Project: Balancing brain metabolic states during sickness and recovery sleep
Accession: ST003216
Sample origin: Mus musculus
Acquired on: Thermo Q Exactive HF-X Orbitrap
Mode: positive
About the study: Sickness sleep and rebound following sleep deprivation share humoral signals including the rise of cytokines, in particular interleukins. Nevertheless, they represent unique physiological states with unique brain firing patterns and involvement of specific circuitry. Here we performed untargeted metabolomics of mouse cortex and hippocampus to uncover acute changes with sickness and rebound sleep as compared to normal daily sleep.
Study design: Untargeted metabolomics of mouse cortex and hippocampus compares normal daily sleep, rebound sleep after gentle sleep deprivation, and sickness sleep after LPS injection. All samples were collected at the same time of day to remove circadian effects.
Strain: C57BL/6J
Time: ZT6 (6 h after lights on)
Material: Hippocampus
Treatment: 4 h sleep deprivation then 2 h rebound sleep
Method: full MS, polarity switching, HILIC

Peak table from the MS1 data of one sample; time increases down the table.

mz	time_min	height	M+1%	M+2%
692.9301	11.56	7.7e5	-	-
207.0051	11.56	3.6e5	-	-
176.9903	11.58	1.7e6	-	-
224.0762	11.58	4.7e5	-	-
95.9964	11.58	4.5e5	-	-
414.8617	11.58	4.0e5	-	-
212.1201	11.58	3.8e5	-	-
176.9668	11.60	2.2e6	-	-
193.9933	11.60	9.3e5	-	-
152.0705	11.60	6.4e5	-	-
316.9135	11.60	4.5e5	-	-
492.8770	11.60	3.1e5	-	-
130.0497	11.62	4.7e6	-	-
124.0968	11.62	2.4e6	-	-
306.0748	11.62	6.3e5	-	-
98.9840	11.64	2.7e6	-	-
333.9400	11.64	7.9e5	-	-
176.9515	11.66	1.5e6	-	-
212.0899	11.66	5.5e5	-	-
194.0842	11.67	4.3e6	-	-
175.1440	11.67	1.3e6	8	-
193.9754	11.67	5.8e5	-	-
212.0704	11.67	3.8e5	-	-
353.0022	11.71	3.2e5	-	-
176.9529	11.73	1.3e6	-	-
424.1012	11.75	4.3e5	-	-
176.9902	11.77	1.5e6	-	-
194.0196	11.77	5.5e5	-	-
352.9884	11.77	4.0e5	-	-
212.1199	11.77	3.5e5	-	-
95.9965	11.79	3.3e5	-	-
632.8134	11.79	3.2e5	-	-
275.9430	11.81	5.3e5	-	-
178.1335	11.81	4.5e5	-	-
194.0844	11.82	4.1e6	-	-
176.9514	11.82	1.3e6	-	-
510.8880	11.82	3.0e5	-	-
321.9123	11.84	1.1e6	15	16
352.9478	11.84	5.1e5	-	-
258.9165	11.84	3.7e5	-	-
176.9664	11.86	1.3e6	-	-
193.9926	11.86	6.2e5	-	-
212.0891	11.86	4.5e5	-	-
456.8494	11.86	3.8e5	-	-
122.0811	11.88	3.2e6	-	-
710.3624	11.88	3.7e5	-	-
203.1502	11.90	2.7e6	9	-
176.9903	11.94	1.4e6	-	-
406.1451	11.94	6.4e5	-	-
397.9201	11.94	5.8e5	-	-
194.0201	11.94	5.3e5	-	-
190.0497	11.94	4.6e5	-	-
212.1201	11.94	3.8e5	-	-
176.9669	11.95	1.3e6	-	-
352.9243	11.95	6.0e5	-	-
193.9934	11.95	5.5e5	-	-
523.9973	11.95	5.5e5	-	-
334.9239	11.95	4.2e5	-	-
95.9965	11.95	3.7e5	-	-
352.9886	11.95	3.5e5	-	-
135.1015	11.97	3.3e6	-	-
212.0902	11.97	4.3e5	-	-
176.9522	12.01	1.3e6	-	-
341.0029	12.01	1.0e6	-	-
516.9668	12.01	3.4e5	-	-
352.8804	12.01	3.3e5	-	-
194.0182	12.01	2.9e5	-	-
217.1069	12.03	2.8e6	-	-
95.9965	12.03	3.0e5	-	-
176.9910	12.09	1.2e6	-	-
238.0238	12.09	6.3e5	-	-
176.9536	12.10	8.9e5	-	-
164.1280	12.12	3.8e5	-	-
176.9896	12.14	1.2e6	-	-
352.9474	12.14	5.9e5	-	-
212.1199	12.14	3.3e5	-	-
124.0869	12.16	2.2e6	-	-
104.0705	12.20	4.9e6	-	-
98.9841	12.20	2.0e6	-	-
84.0807	12.20	4.1e5	-	-
176.9517	12.22	1.1e6	-	-
95.9965	12.24	3.7e5	-	-
352.8813	12.24	3.6e5	-	-
130.0862	12.25	1.0e6	-	-
621.4427	12.25	3.1e5	-	-
124.0968	12.27	2.6e6	-	-
98.9841	12.27	2.1e6	-	-
114.0661	12.31	3.1e6	-	-
136.0215	12.33	1.5e6	8	-
104.0705	12.35	5.6e6	-	-
194.0843	12.35	4.0e6	-	-
176.9898	12.35	1.1e6	-	-
100.1120	12.35	5.9e5	-	-
352.9881	12.35	3.7e5	-	-
212.1198	12.35	3.7e5	-	-
86.0600	12.37	2.5e6	-	-
103.0865	12.37	7.7e5	-	-
104.0705	12.40	5.5e6	-	-
132.1018	12.40	2.8e6	-	-
176.9512	12.42	9.0e5	-	-
124.0869	12.44	1.9e6	-	-
98.9841	12.44	1.9e6	-	-
130.0498	12.46	3.9e6	-	-
352.9472	12.46	5.4e5	-	-
194.0029	12.46	5.3e5	-	-
212.1009	12.46	4.7e5	-	-
114.0661	12.48	2.9e6	-	-
401.8786	12.50	5.0e5	-	-
104.0705	12.52	5.6e6	-	-
132.1018	12.52	2.7e6	-	-
119.0895	12.52	4.0e5	-	-
95.9965	12.52	3.3e5	-	-
193.9925	12.53	4.8e5	-	-
176.9897	12.53	4.3e5	-	-
191.1389	12.55	7.6e5	-	-
193.9757	12.55	4.0e5	-	-
135.1015	12.57	2.9e6	-	-
176.9521	12.57	1.0e6	-	-
352.9226	12.61	5.8e5	-	-
212.0901	12.63	4.0e5	-	-
104.0705	12.65	5.7e6	-	-
193.9928	12.65	5.2e5	-	-
212.0891	12.65	5.0e5	-	-
95.9965	12.65	3.4e5	-	-
176.9909	12.68	9.4e5	-	-
130.0498	12.70	4.1e6	-	-
114.0661	12.70	3.2e6	-	-
176.9764	12.70	1.1e6	-	-
133.0971	12.70	7.8e5	-	-
116.0705	12.70	7.0e5	-	-
304.0660	12.70	5.8e5	-	-
352.9470	12.70	5.3e5	-	-
194.0445	12.70	3.4e5	-	-
352.9902	12.70	3.1e5	-	-
176.9796	12.70	3.0e5	-	-
135.1015	12.74	2.9e6	-	-
194.0201	12.74	3.7e5	-	-
194.0844	12.78	4.2e6	-	-
124.0869	12.80	2.0e6	-	-
144.1018	12.80	1.6e6	-	-
176.9671	12.80	1.2e6	-	-
212.1009	12.80	4.4e5	-	-
212.1206	12.80	3.4e5	-	-
352.9243	12.83	5.6e5	-	-
72.0807	12.83	4.8e5	-	-
513.0557	12.85	3.0e5	-	-
144.1018	12.87	2.5e6	8	-
123.5941	12.87	1.0e6	-	-
193.9928	12.87	4.7e5	-	-
212.1209	12.87	3.2e5	-	-
194.0201	12.87	3.0e5	-	-
98.9841	12.89	1.8e6	-	-
176.9907	12.91	8.5e5	-	-
352.9228	12.91	5.9e5	-	-
212.0893	12.91	5.5e5	-	-
176.9667	12.93	1.2e6	-	-
194.0205	12.96	3.1e5	-	-
255.0971	12.96	3.1e5	-	-
137.0709	13.04	4.2e6	7	-
176.9756	13.04	9.6e5	-	-
352.9472	13.06	4.5e5	-	-
336.9144	13.09	5.0e5	-	-
130.0498	13.13	3.8e6	-	-
176.9519	13.13	9.4e5	-	-
212.0704	13.13	3.7e5	-	-
352.8813	13.13	3.4e5	-	-
193.9759	13.13	3.4e5	-	-
232.1652	13.21	4.1e5	-	-
114.0661	13.23	2.8e6	-	-
176.9897	13.24	9.1e5	-	-
194.0192	13.24	3.4e5	-	-
352.9883	13.26	3.4e5	-	-
194.0843	13.28	4.0e6	-	-
114.0661	13.28	2.6e6	-	-
128.1069	13.28	2.3e6	-	-
212.1196	13.28	3.5e5	-	-
352.9474	13.30	4.7e5	-	-
98.9841	13.32	1.5e6	-	-
122.0811	13.34	3.3e6	-	-
176.9670	13.36	9.9e5	-	-
352.9221	13.36	5.1e5	-	-
124.0868	13.38	1.9e6	-	-
212.0891	13.38	4.6e5	-	-
114.0661	13.39	2.9e6	-	-
124.0968	13.39	2.6e6	-	-
132.1018	13.39	2.5e6	-	-
212.0892	13.39	5.0e5	-	-
213.0946	13.39	4.2e5	-	-
104.0705	13.41	5.8e6	-	-
212.0699	13.41	4.1e5	-	-
193.9759	13.41	3.2e5	-	-
352.8812	13.41	3.0e5	-	-
193.9929	13.43	3.8e5	-	-
194.0844	13.47	4.4e6	-	-
252.1627	13.47	3.9e5	-	-
675.0038	13.49	8.1e5	-	-
130.0862	13.51	4.6e6	7	-
499.0400	13.51	2.3e6	11	-
84.0807	13.51	2.0e6	5	-
323.0762	13.51	6.8e5	-	-
